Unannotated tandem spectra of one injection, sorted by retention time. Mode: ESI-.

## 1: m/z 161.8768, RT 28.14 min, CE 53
53.9258 26%,
55.9337 21%,
143.8667 100%,
161.8769 54%

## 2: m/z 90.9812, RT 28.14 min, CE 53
78.2104 100%

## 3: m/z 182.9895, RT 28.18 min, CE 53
68.9959 100%,
112.9871 25%

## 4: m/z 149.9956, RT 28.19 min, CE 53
91.9893 60%,
91.9939 32%,
106.0058 54%,
149.9958 100%

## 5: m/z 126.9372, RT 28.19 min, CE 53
58.2533 15%,
61.4582 13%,
65.8184 16%,
82.9464 100%,
91.9912 36%,
93.6355 15%,
122.8130 19%

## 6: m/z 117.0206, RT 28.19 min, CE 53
73.0297 100%,
75.9427 16%,
80.0389 15%,
85.0112 19%,
99.9268 60%

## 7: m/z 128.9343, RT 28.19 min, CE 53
57.3812 18%,
84.9436 100%,
85.0303 20%

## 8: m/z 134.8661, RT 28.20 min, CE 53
65.0145 53%,
66.0098 23%,
92.0262 100%,
134.8669 72%

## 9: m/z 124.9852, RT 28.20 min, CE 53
61.9884 100%,
62.1694 5%,
77.9873 6%,
96.9612 9%,
101.7157 5%,
104.4918 6%

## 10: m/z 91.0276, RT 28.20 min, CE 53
58.4167 100%,
59.1790 73%,
60.1660 89%,
82.7204 93%

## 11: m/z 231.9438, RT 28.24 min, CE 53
61.9884 100%,
91.9901 5%,
99.9267 13%,
146.9671 3%

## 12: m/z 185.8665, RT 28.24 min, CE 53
61.9883 100%,
91.9904 38%,
138.8388 13%,
139.8742 59%,
148.0074 13%,
157.8838 33%

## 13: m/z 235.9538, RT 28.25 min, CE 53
51.1218 6%,
53.7235 5%,
61.9883 100%,
75.2694 7%,
107.1542 6%

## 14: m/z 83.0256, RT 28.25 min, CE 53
57.2180 19%,
61.5977 19%,
64.4846 21%,
70.2951 21%,
80.2326 25%,
83.0256 100%

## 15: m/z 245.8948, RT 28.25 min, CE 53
61.9883 100%,
91.9897 2%

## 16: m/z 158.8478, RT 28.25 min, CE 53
57.3710 72%,
64.9190 65%,
158.8477 100%

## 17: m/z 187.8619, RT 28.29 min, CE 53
61.9884 100%,
141.8694 67%,
159.8799 42%,
187.8622 6%

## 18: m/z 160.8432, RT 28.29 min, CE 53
58.8458 3%,
127.9252 3%,
142.5665 3%,
145.8456 3%,
160.8434 100%

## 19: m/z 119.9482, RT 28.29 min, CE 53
61.9883 100%

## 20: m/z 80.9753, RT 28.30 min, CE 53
51.5213 81%,
51.7685 73%,
53.8845 79%,
65.6089 100%,
75.2102 100%,
76.5710 93%

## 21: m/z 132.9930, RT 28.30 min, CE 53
68.9959 100%,
71.0141 53%,
72.9937 19%,
82.9485 8%,
91.9890 9%,
104.8465 9%,
112.9870 10%,
115.0052 66%

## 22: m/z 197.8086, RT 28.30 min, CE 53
61.9884 100%,
68.9962 15%,
76.1085 14%,
85.9374 17%,
94.9018 18%,
147.0961 15%,
160.8431 18%,
162.8405 58%

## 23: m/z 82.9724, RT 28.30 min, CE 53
54.9341 81%,
55.7229 100%,
57.6195 93%,
63.4483 97%

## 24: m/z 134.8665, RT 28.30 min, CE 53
65.0146 47%,
66.0098 23%,
83.9507 9%,
92.0263 100%,
134.8668 71%

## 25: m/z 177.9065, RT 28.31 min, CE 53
55.0691 11%,
57.9969 12%,
61.9883 100%,
91.9911 23%,
97.0073 15%,
102.0794 13%

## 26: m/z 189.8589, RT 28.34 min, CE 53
61.9884 100%,
117.8580 2%,
143.8665 59%,
161.8771 42%,
189.8590 5%

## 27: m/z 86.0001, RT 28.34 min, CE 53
54.3848 7%,
77.3297 10%,
86.0003 100%

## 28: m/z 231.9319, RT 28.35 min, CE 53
61.9883 100%,
82.9743 3%,
91.9897 3%,
99.9268 18%,
224.8615 4%

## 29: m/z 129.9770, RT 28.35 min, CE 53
55.8666 3%,
61.9883 100%,
71.7083 4%

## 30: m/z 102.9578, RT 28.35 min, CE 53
52.6408 47%,
61.9884 100%,
78.0844 52%,
79.5439 54%,
80.3818 57%,
95.6477 53%

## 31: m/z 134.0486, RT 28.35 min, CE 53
63.9312 16%,
92.0264 21%,
107.0375 49%,
116.0968 18%,
134.0487 100%

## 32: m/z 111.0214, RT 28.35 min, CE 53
54.5156 68%,
54.5566 67%,
57.2991 83%,
57.4397 70%,
63.3827 66%,
86.6949 66%,
91.9941 100%,
98.2029 81%,
98.3580 70%,
105.0761 72%,
107.6845 79%,
111.0216 85%

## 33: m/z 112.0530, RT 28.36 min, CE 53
51.8148 17%,
54.4730 16%,
57.7302 15%,
63.6914 17%,
98.1496 20%,
112.0533 100%

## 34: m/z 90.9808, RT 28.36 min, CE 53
50.3244 100%,
50.4113 89%

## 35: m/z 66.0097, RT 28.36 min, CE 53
53.0006 2%,
53.6275 2%,
54.9578 2%,
55.1554 2%,
55.5448 2%,
56.2899 2%,
58.2332 2%,
58.2386 2%,
58.6693 2%,
58.8848 2%,
58.8884 2%,
58.9263 2%,
62.7658 2%,
66.0098 100%

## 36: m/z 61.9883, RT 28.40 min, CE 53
61.9884 100%

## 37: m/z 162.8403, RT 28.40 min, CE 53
56.1493 3%,
61.9883 92%,
63.1517 4%,
66.2589 3%,
71.4567 4%,
79.6321 3%,
126.5218 4%,
162.8406 100%

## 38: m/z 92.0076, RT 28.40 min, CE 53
50.1270 84%,
52.8191 83%,
82.1782 100%

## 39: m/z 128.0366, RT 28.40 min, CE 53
91.9883 10%,
91.9932 10%,
92.0996 6%,
128.0370 100%

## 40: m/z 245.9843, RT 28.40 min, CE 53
61.9883 100%,
91.9896 2%

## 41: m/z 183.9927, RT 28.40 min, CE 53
57.9756 5%,
68.9958 100%,
69.9992 55%,
80.0106 5%,
84.0983 4%,
91.9907 6%,
112.9869 7%,
113.9903 22%,
140.8479 4%

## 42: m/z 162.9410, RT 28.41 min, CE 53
61.9884 100%,
78.0925 4%,
82.0689 4%

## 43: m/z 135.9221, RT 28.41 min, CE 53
61.9883 100%,
64.0481 9%,
67.2258 11%,
81.3374 11%

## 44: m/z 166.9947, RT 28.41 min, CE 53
56.4951 24%,
68.9958 100%,
83.3837 23%,
86.5031 24%,
112.5139 24%

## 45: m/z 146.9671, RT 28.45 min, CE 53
61.9883 100%

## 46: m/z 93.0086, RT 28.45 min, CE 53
54.9932 20%,
65.0145 48%,
65.9987 39%,
78.8856 23%,
93.0103 100%

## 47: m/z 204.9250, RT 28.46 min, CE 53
53.2028 5%,
61.9883 100%,
68.7760 5%,
78.2882 5%,
163.2230 5%,
195.0639 6%

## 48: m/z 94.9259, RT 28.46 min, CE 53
52.1546 38%,
55.5955 37%,
75.7739 36%,
81.4017 38%,
91.9911 71%,
94.9259 100%

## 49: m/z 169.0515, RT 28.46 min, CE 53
91.9900 100%,
109.8867 60%,
109.8967 73%,
137.0318 64%

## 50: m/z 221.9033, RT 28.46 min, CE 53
50.1987 66%,
64.5580 77%,
89.5882 75%,
91.9887 100%,
101.5600 69%,
148.9376 81%

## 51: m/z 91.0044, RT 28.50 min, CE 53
51.5027 79%,
71.4990 93%,
77.2693 83%,
80.4653 100%

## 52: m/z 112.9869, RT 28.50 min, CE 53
68.9958 100%,
112.9873 4%

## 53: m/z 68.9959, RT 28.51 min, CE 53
50.4626 100%,
52.4085 95%,
59.5531 86%,
59.9527 89%

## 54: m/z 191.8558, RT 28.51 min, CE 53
60.0890 9%,
61.9883 100%,
84.0130 11%,
133.0288 12%,
145.8647 44%,
163.8742 28%

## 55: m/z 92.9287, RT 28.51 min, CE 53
65.0145 100%,
92.9288 73%

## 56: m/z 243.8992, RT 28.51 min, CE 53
58.0784 6%,
61.9884 100%,
63.8890 5%,
91.9913 8%,
92.0008 6%,
95.9127 7%

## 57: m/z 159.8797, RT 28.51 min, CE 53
61.9884 100%,
90.8833 16%,
141.8695 66%,
159.8805 58%

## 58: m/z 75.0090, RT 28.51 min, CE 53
56.5429 18%,
75.0092 100%

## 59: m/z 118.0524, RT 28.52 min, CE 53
55.3394 100%,
64.2464 83%,
76.3521 98%

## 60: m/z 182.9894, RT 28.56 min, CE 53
68.9959 100%,
112.9872 25%

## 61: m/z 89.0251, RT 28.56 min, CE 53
51.1907 3%,
52.2781 4%,
53.6619 3%,
62.0074 4%,
64.3278 4%,
72.2523 4%,
89.0251 100%

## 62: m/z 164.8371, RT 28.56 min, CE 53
52.9055 13%,
104.9904 12%,
122.0130 14%,
122.0370 14%,
127.1617 13%,
149.9757 14%,
150.9478 13%,
164.8376 100%

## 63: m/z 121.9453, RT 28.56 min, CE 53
56.4736 3%,
61.9884 100%,
91.9920 4%

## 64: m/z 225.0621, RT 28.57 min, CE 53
61.9883 58%,
104.9293 100%,
132.9149 51%,
161.8479 58%

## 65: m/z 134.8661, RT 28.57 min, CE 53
50.0429 8%,
64.0566 11%,
65.0146 44%,
77.8911 9%,
92.0263 100%,
134.8669 85%

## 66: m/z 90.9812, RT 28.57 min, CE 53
52.9158 100%,
53.6072 100%

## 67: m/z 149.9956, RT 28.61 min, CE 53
50.9042 19%,
55.0648 21%,
68.9556 20%,
80.9045 22%,
91.9912 48%,
104.9019 26%,
106.0061 50%,
149.9961 100%

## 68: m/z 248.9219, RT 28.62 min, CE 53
61.9884 37%,
66.0027 14%,
91.9905 32%,
99.9269 100%

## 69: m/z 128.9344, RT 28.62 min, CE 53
52.8367 18%,
55.8519 18%,
61.9958 17%,
66.2840 18%,
70.2957 20%,
84.9436 100%,
101.7486 18%,
121.0911 23%

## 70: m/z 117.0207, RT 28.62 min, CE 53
73.0297 100%,
85.0564 15%,
91.9917 20%,
97.1305 14%,
99.9268 58%,
112.8976 16%,
117.0203 22%

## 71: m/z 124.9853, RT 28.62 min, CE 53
61.9884 100%,
76.0085 4%,
91.9912 13%,
96.9609 5%

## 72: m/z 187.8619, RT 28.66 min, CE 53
61.9883 100%,
91.9902 3%,
141.8695 56%,
159.8800 43%,
187.8619 5%

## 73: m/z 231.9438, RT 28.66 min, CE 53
51.9879 2%,
61.9884 100%,
79.9667 2%,
91.9882 3%,
91.9929 5%,
99.0708 3%,
99.9267 12%,
115.9224 3%,
146.9684 5%,
197.0368 3%

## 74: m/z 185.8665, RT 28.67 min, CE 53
51.1910 17%,
61.9884 100%,
66.7615 17%,
82.5583 21%,
85.6092 21%,
104.2707 17%,
139.8743 41%,
151.2016 19%,
157.8837 28%

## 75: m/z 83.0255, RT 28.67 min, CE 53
53.4874 12%,
54.3235 12%,
61.1839 14%,
83.0257 100%

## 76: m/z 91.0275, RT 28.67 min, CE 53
53.3792 96%,
62.7466 100%,
63.9354 89%,
66.7725 87%,
73.2287 90%

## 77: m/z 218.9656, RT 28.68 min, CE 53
50.9704 20%,
61.9884 100%,
68.9958 80%,
89.9278 27%,
90.0053 24%,
91.9903 46%,
107.9667 26%,
119.9499 26%,
142.1067 28%,
154.9492 41%

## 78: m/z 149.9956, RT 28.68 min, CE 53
67.2504 95%,
76.1502 87%,
91.9906 100%,
112.3610 97%,
121.9949 93%

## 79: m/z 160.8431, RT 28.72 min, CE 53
73.0743 4%,
83.0705 4%,
91.9909 7%,
160.8435 100%

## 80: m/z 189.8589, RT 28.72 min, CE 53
61.9883 100%,
91.9285 2%,
126.8940 2%,
143.8665 57%,
159.8803 3%,
161.8772 35%,
189.8587 6%

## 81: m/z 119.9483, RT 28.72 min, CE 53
61.9884 100%

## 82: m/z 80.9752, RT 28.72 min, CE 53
51.3229 90%,
53.7929 100%,
56.0740 92%,
59.8165 90%,
63.7636 98%

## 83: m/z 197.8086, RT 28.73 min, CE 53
52.1365 23%,
61.9884 100%,
66.0435 25%,
71.5042 25%,
116.4284 25%,
120.6458 30%,
162.7180 28%,
162.8405 92%,
188.5709 37%

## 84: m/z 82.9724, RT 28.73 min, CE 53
53.1823 100%,
58.4964 98%

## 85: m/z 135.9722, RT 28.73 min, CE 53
51.9545 11%,
61.9885 100%,
77.9892 14%,
91.9914 14%,
128.0500 12%,
133.0979 13%,
135.9728 21%

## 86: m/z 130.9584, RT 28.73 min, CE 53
54.1209 68%,
59.9278 65%,
65.4054 78%,
86.5359 79%,
86.8293 81%,
95.5173 86%,
105.9240 100%

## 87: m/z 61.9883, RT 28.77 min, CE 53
61.9884 100%

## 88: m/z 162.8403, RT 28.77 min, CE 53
61.9883 100%,
90.9375 4%,
112.9637 4%,
140.8735 4%,
162.8407 73%

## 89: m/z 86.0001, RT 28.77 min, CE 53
57.4843 6%,
73.3316 7%,
77.2525 8%,
78.4139 7%,
86.0001 100%

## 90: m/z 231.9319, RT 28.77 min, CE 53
51.8991 3%,
61.9437 3%,
61.9883 100%,
99.9270 14%,
161.8219 3%

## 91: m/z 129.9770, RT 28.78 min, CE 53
50.5098 5%,
50.6885 5%,
57.3072 5%,
61.9884 100%,
81.0050 6%,
94.2960 6%,
108.6417 5%

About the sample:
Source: Mus musculus
Instrument: Thermo Q Exactive Orbitrap
Study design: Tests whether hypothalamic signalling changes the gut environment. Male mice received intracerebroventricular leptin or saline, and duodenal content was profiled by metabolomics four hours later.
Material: duodenum intestinal content
Dose: 3 µg per mouse
Treatment: intracerebroventricular leptin
Time: 4 h after injection
This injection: chromatography: HILIC; Merck SeQuant ZIC-HILIC (150 x 2.1 mm, 5 µm)
Study: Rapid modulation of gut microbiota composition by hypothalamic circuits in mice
